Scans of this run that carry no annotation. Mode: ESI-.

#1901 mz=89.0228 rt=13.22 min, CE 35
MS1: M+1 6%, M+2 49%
55.0102:45 73.0102:48 89.0228:999

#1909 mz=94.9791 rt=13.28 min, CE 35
76.9685:999 94.9791:430

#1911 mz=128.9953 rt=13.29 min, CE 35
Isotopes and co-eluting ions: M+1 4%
58.9924:654 68.9942:644 85.0282:39 117.1523:35 128.9954:999

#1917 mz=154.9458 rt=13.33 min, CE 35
76.9684:8 136.9468:5 154.9455:999

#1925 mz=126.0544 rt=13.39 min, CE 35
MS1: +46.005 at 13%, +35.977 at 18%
55.3597:770 59.4954:774 61.6186:786 79.4434:808 79.8150:810 82.5321:999 86.3794:854 86.7597:945

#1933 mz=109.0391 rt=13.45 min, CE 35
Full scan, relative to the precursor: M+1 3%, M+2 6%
51.9802:800 58.1598:999 60.3120:743 64.3019:870 79.6119:774 91.1825:973

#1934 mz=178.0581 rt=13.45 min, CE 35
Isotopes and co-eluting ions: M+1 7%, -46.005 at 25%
87.0072:999 93.9882:451 96.0532:477 108.9320:631 122.9655:736 156.9200:613 161.0436:782 162.1014:597

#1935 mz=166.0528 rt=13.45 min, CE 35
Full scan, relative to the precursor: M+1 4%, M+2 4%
79.9558:352 80.9636:28 166.0528:999

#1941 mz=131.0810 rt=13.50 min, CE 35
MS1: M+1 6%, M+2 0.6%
87.0437:11 89.0132:5 113.0701:9 131.0809:999

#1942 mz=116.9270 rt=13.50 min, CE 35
60.9916:15 73.0280:41 99.9242:201 116.9269:999

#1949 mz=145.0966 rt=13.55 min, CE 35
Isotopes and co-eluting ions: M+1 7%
56.9943:13 63.0201:6 70.9208:7 83.0488:10 83.0865:7 101.0595:13 118.0395:23 139.8804:8 145.0966:999

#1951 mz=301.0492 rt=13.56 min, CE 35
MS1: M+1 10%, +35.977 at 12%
178.0583:999 195.0851:172 284.0223:42

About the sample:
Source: Mus musculus
Mass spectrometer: Thermo Q Exactive Orbitrap
Study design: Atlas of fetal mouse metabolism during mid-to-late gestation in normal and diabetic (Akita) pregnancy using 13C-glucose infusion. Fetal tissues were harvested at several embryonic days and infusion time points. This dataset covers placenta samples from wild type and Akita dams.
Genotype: Akita (diabetic dam)
Material: placenta
Method: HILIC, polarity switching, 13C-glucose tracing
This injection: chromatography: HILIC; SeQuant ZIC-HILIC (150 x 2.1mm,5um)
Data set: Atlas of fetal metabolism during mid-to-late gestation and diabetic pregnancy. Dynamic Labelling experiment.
